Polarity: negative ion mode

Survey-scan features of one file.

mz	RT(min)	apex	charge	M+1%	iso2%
1134.865	15.85	5.9e1	-	-	-
395.270	15.85	4.6e1	-	-	-
962.579	15.85	2.6e1	-	-	-
217.862	15.85	2.0e1	-	-	-
641.423	15.85	1.7e1	-	-	-
686.503	15.85	1.5e1	-	-	-
1083.749	15.85	1.2e1	-	-	-
951.792	15.86	3.7e1	-	-	-
359.165	15.86	2.0e1	-	-	-
1017.514	15.86	1.7e1	-	-	-
1050.804	15.86	1.3e1	-	-	-
437.353	15.86	3.7e1	-	-	-
902.669	15.86	1.3e1	-	-	-
925.241	15.87	3.0e1	-	-	-
383.716	15.87	1.6e1	-	-	-
697.498	15.88	5.1e1	-	-	-
887.543	15.88	4.7e1	-	-	-
981.790	15.88	3.2e1	-	-	-
901.684	15.88	2.5e1	-	-	-
1033.805	15.88	1.4e1	-	-	-
917.719	15.88	1.2e1	-	-	-
684.523	15.89	3.1e1	-	-	-
1033.524	15.89	2.5e1	-	-	-
274.793	15.89	2.2e1	-	-	-
572.436	15.90	3.5e1	-	-	-
136.898	15.90	1.7e1	-	-	-
712.517	15.90	1.7e1	-	-	-
963.461	15.90	1.2e1	-	-	-
316.788	15.90	1.1e1	-	-	-
134.901	15.91	3.4e1	-	-	-
714.199	15.91	1.4e1	-	-	-
169.881	15.91	1.3e1	-	-	-
141.929	15.91	8.1e0	-	-	-
466.347	15.91	3.0e1	-	-	-
102.940	15.92	3.5e1	-	-	-
916.706	15.92	2.4e1	-	-	-
202.859	15.92	1.7e1	-	-	-
374.731	15.92	1.4e1	-	-	-
979.781	15.93	5.2e1	-	-	-
925.241	15.93	2.7e1	-	-	-
713.516	15.93	2.3e1	-	-	-
953.787	15.93	2.1e1	-	-	-
966.803	15.94	6.4e1	-	-	-
201.863	15.94	5.9e1	-	-	-
698.513	15.94	2.8e1	-	-	-
739.503	15.94	2.4e1	-	-	-
759.623	15.94	1.8e1	-	-	-
949.565	15.94	1.6e1	-	-	-
837.481	15.95	5.0e1	-	-	-
1106.864	15.95	4.3e1	-	-	-
980.801	15.95	3.9e1	-	-	-
263.165	15.95	2.1e1	-	-	-
1049.825	15.95	1.8e1	-	-	-
485.290	15.96	4.3e1	-	-	-
848.530	15.96	3.1e1	-	-	-
713.194	15.96	3.0e1	-	-	-
637.158	15.96	1.0e1	-	-	-
184.868	15.97	5.2e1	-	-	-
136.894	15.97	1.4e1	-	-	-
761.623	15.97	1.4e1	-	-	-
685.512	15.99	4.8e1	-	-	-
118.932	15.99	2.8e1	-	-	-
222.847	15.99	2.2e1	-	-	-
769.521	15.99	2.0e1	-	-	-
702.525	15.99	1.5e1	-	-	-
134.899	16.00	3.2e1	-	-	-
887.673	16.00	1.5e1	-	-	-
189.865	16.00	1.0e1	-	-	-
627.452	16.01	3.8e1	-	-	-
967.797	16.01	3.1e1	-	-	-
486.302	16.01	2.0e1	-	-	-
902.708	16.01	2.0e1	-	-	-
805.617	16.02	4.4e1	-	-	-
705.464	16.02	3.4e1	-	-	-
1121.853	16.02	3.2e1	-	-	-
383.709	16.02	2.0e1	-	-	-
807.476	16.02	1.7e1	-	-	-
951.795	16.02	5.5e1	-	-	-
479.353	16.02	2.8e1	-	-	-
197.862	16.02	2.1e1	-	-	-
183.868	16.02	1.7e1	-	-	-
216.857	16.03	4.5e1	-	-	-
467.325	16.03	3.9e1	-	-	-
701.524	16.03	3.2e1	-	-	-
838.492	16.03	3.1e1	-	-	-
274.795	16.03	2.3e1	-	-	-
1048.793	16.04	2.9e1	-	-	-
1049.814	16.04	2.8e1	-	-	-
691.512	16.04	1.2e1	-	-	-
102.936	16.06	3.0e1	-	-	-
198.869	16.06	2.1e1	-	-	-
381.288	16.06	2.1e1	-	-	-
1034.794	16.06	1.7e1	-	-	-
713.479	16.06	1.2e1	-	-	-
521.334	16.07	6.3e1	1	37	-
847.508	16.07	2.2e1	-	-	-
805.632	16.08	4.1e1	-	-	-
952.798	16.08	3.6e1	-	-	-
1121.840	16.08	4.1e1	-	-	-
515.327	16.08	3.0e1	-	-	-
926.233	16.08	2.1e1	-	-	-
396.286	16.08	1.6e1	-	-	-
424.384	16.09	4.4e1	-	-	-
806.622	16.09	3.4e1	-	-	-
293.181	16.09	2.6e1	-	-	-
1148.886	16.10	2.4e1	-	-	-
1196.905	16.10	1.7e1	-	-	-
903.711	16.10	1.7e1	-	-	-
125.933	16.11	5.1e1	-	-	-
222.845	16.11	2.0e1	-	-	-
198.872	16.11	1.7e1	-	-	-
185.870	16.11	1.5e1	-	-	-
1120.873	16.12	5.9e1	1	61	-
184.868	16.12	4.9e1	-	-	-
764.582	16.12	2.9e1	-	-	-
951.782	16.13	3.8e1	-	-	-
685.498	16.13	3.8e1	-	-	-
174.869	16.13	1.8e1	-	-	-
383.719	16.13	1.6e1	-	-	-
637.144	16.13	9.1e0	-	-	-
713.182	16.13	3.3e1	-	-	-
1131.847	16.13	1.7e1	-	-	-
628.462	16.13	1.6e1	-	-	-
987.751	16.13	1.5e1	-	-	-
713.195	16.14	2.6e1	-	-	-
1136.859	16.14	2.4e1	-	-	-
765.582	16.14	2.1e1	-	-	-
1034.794	16.14	1.9e1	-	-	-
1440.011	16.14	1.2e1	-	-	-
959.592	16.15	6.2e1	-	-	-
887.705	16.15	2.2e1	-	-	-
926.258	16.15	2.0e1	-	-	-
670.514	16.15	1.5e1	-	-	-
216.859	16.16	3.6e1	-	-	-
1106.874	16.17	5.3e1	-	-	-
686.516	16.17	1.6e1	-	-	-
1147.877	16.18	2.4e1	-	-	-
160.921	16.18	1.4e1	-	-	-
925.246	16.19	3.1e1	-	-	-
807.632	16.19	1.9e1	-	-	-
126.934	16.19	1.4e1	-	-	-
134.896	16.19	3.5e1	-	-	-
368.983	16.19	1.2e1	-	-	-
641.429	16.21	2.2e1	-	-	-
396.274	16.21	1.8e1	-	-	-
838.494	16.22	1.5e1	-	-	-
284.792	16.22	1.3e1	-	-	-
433.346	16.22	1.1e1	-	-	-
967.825	16.23	4.6e1	-	-	-
1049.797	16.23	3.2e1	-	-	-
114.939	16.23	3.0e1	-	-	-
483.341	16.23	2.4e1	-	-	-
1149.789	16.23	1.8e1	-	-	-
717.558	16.23	1.3e1	-	-	-
909.749	16.23	1.1e1	-	-	-
904.712	16.23	1.1e1	-	-	-
1091.850	16.24	2.5e1	-	-	-
846.637	16.24	1.9e1	-	-	-
1117.860	16.24	1.6e1	-	-	-
183.859	16.24	1.1e1	-	-	-
711.518	16.25	3.1e1	-	-	-
698.504	16.25	2.7e1	-	-	-
293.186	16.25	2.7e1	-	-	-
1063.796	16.25	2.1e1	-	-	-
967.811	16.26	5.8e1	-	-	-
997.782	16.26	1.7e1	-	-	-
1196.898	16.26	1.4e1	-	-	-
1105.855	16.27	6.3e1	-	-	-
102.945	16.27	1.9e1	-	-	-
134.900	16.28	3.8e1	-	-	-
983.790	16.28	1.7e1	-	-	-
214.868	16.28	8.1e0	-	-	-
438.344	16.29	1.9e1	-	-	-
697.493	16.30	4.8e1	-	-	-
763.597	16.30	2.4e1	-	-	-
814.471	16.30	8.1e0	-	-	-
872.662	16.30	2.3e1	-	-	-
929.687	16.30	1.3e1	-	-	-
715.548	16.31	5.4e1	-	-	-
761.576	16.31	3.6e1	-	-	-
916.697	16.31	2.4e1	1	64	-
590.400	16.31	2.3e1	-	-	-
1090.829	16.31	1.6e1	-	-	-
486.305	16.31	1.5e1	-	-	-
1147.885	16.32	3.3e1	-	-	-
466.349	16.32	3.0e1	-	-	-
1050.793	16.32	2.5e1	-	-	-
454.343	16.32	2.0e1	-	-	-
222.841	16.32	1.9e1	-	-	-
218.828	16.32	1.7e1	-	-	-
234.824	16.32	1.3e1	-	-	-
951.793	16.33	5.9e1	-	-	-
711.530	16.33	3.4e1	-	-	-
325.192	16.33	1.9e1	-	-	-
482.335	16.34	4.5e1	-	-	-
953.789	16.34	1.9e1	-	-	-
144.928	16.35	5.1e1	-	-	-
125.935	16.35	3.9e1	-	-	-
1148.857	16.35	3.3e1	-	-	-
1197.862	16.35	2.0e1	-	-	-
